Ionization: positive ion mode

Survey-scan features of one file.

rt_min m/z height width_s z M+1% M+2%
17.42 493.435 1.6e2 15 - - -
17.43 700.598 2.0e2 4 - - -
17.43 642.563 1.8e2 3 - - -
17.43 529.420 1.8e2 21 - - -
17.43 666.626 1.6e2 3 - - -
17.44 772.594 2.9e2 6 1 46 22
17.44 518.455 2.0e2 38 - - -
17.44 586.516 1.7e2 3 - - -
17.44 633.587 1.6e2 7 - - -
17.44 531.445 1.6e2 8 - - -
17.45 616.555 2.2e2 5 - - -
17.45 593.557 2.0e2 21 - - -
17.45 609.588 1.7e2 9 - - -
17.45 728.572 3.2e2 4 - - -
17.45 650.632 2.1e2 13 - - -
17.45 662.630 2.0e2 22 - - -
17.46 684.560 3.3e2 3 - - -
17.46 644.588 2.0e2 13 - - -
17.46 624.609 2.0e2 3 - - -
17.46 563.517 1.9e2 6 - - -
17.46 603.540 1.7e2 17 - - -
17.46 623.599 1.6e2 4 - - -
17.48 699.582 2.0e2 30 - - -
17.48 628.555 1.6e2 6 - - -
17.48 698.587 1.6e2 2 - - -
17.49 560.498 2.1e2 6 - - -
17.49 685.564 1.9e2 4 - - -
17.49 489.373 1.9e2 5 - - -
17.49 507.452 1.7e2 18 - - -
17.50 640.529 3.5e2 3 1 58 -
17.50 572.460 2.8e2 5 - - -
17.50 563.509 1.9e2 10 - - -
17.50 621.586 1.8e2 6 - - -
17.50 615.517 1.7e2 3 - - -
17.50 582.572 2.5e2 7 - - -
17.50 642.560 2.1e2 17 - - -
17.50 654.571 1.9e2 9 - - -
17.51 596.501 2.8e2 7 - - -
17.52 552.519 4.1e2 4 - - -
17.52 558.480 1.8e2 10 - - -
17.53 636.618 2.5e2 43 - - -
17.53 598.516 1.9e2 5 - - -
17.53 396.329 1.7e2 9 - - -
17.54 522.488 3.3e2 89 - - -
17.54 524.502 3.0e2 23 - - -
17.54 513.412 1.9e2 8 1 53 -
17.54 638.632 1.6e2 9 1 49 -
17.55 508.467 3.2e2 14 - - -
17.55 602.542 2.6e2 18 - - -
17.55 558.475 1.7e2 5 - - -
17.55 557.448 1.6e2 10 - - -
17.55 658.609 1.6e2 26 - - -
17.56 478.426 1.9e2 52 - - -
17.56 440.356 2.4e2 12 - - -
17.56 551.515 1.9e2 10 - - -
17.56 509.466 1.8e2 40 - - -
17.56 601.503 1.7e2 3 - - -
17.57 606.579 3.8e2 134 - - -
17.57 549.493 1.8e2 10 - - -
17.57 464.410 1.7e2 75 - - -
17.57 575.513 1.6e2 22 - - -
17.58 566.545 3.5e2 17 - - -
17.58 616.560 2.3e2 12 - - -
17.59 664.650 1.7e2 9 - - -
17.60 554.546 2.2e2 26 - - -
17.60 102.128 2.1e2 86 - - -
17.61 146.981 3.5e2 17 - - -
17.61 776.213 2.2e2 3 1 68 -
17.61 626.553 1.6e2 8 - - -
17.62 401.281 2.5e2 47 1 34 -
17.62 357.257 2.1e2 46 1 21 -
17.62 628.550 2.0e2 3 - - -
17.63 630.574 2.5e2 17 - - -
17.63 445.313 2.4e2 18 - - -
17.63 596.596 2.1e2 11 - - -
17.64 518.449 1.9e2 5 - - -
17.64 581.560 1.8e2 17 - - -
17.64 601.507 1.6e2 3 - - -
17.65 615.512 1.7e2 4 - - -
17.66 542.433 2.1e2 43 - - -
17.66 600.515 2.1e2 3 - - -
17.67 572.476 2.5e2 5 - - -
17.67 551.512 2.1e2 10 - - -
17.68 624.619 2.0e2 15 - - -
17.68 584.491 1.7e2 16 - - -
17.69 534.490 2.6e2 4 - - -
17.69 605.556 1.9e2 31 - - -
17.69 526.419 1.7e2 7 - - -
17.69 640.555 1.6e2 9 - - -
17.70 544.469 1.7e2 68 - - -
17.71 622.604 3.0e2 52 - - -
17.71 644.582 2.3e2 13 - - -
17.71 582.578 2.1e2 8 - - -
17.71 603.533 2.0e2 5 - - -
17.71 507.445 1.9e2 8 - - -
17.71 589.527 1.7e2 21 - - -
17.71 490.422 1.6e2 6 - - -
17.72 572.465 2.9e2 8 - - -
17.72 524.499 2.8e2 7 1 54 -
17.72 579.544 2.4e2 5 - - -
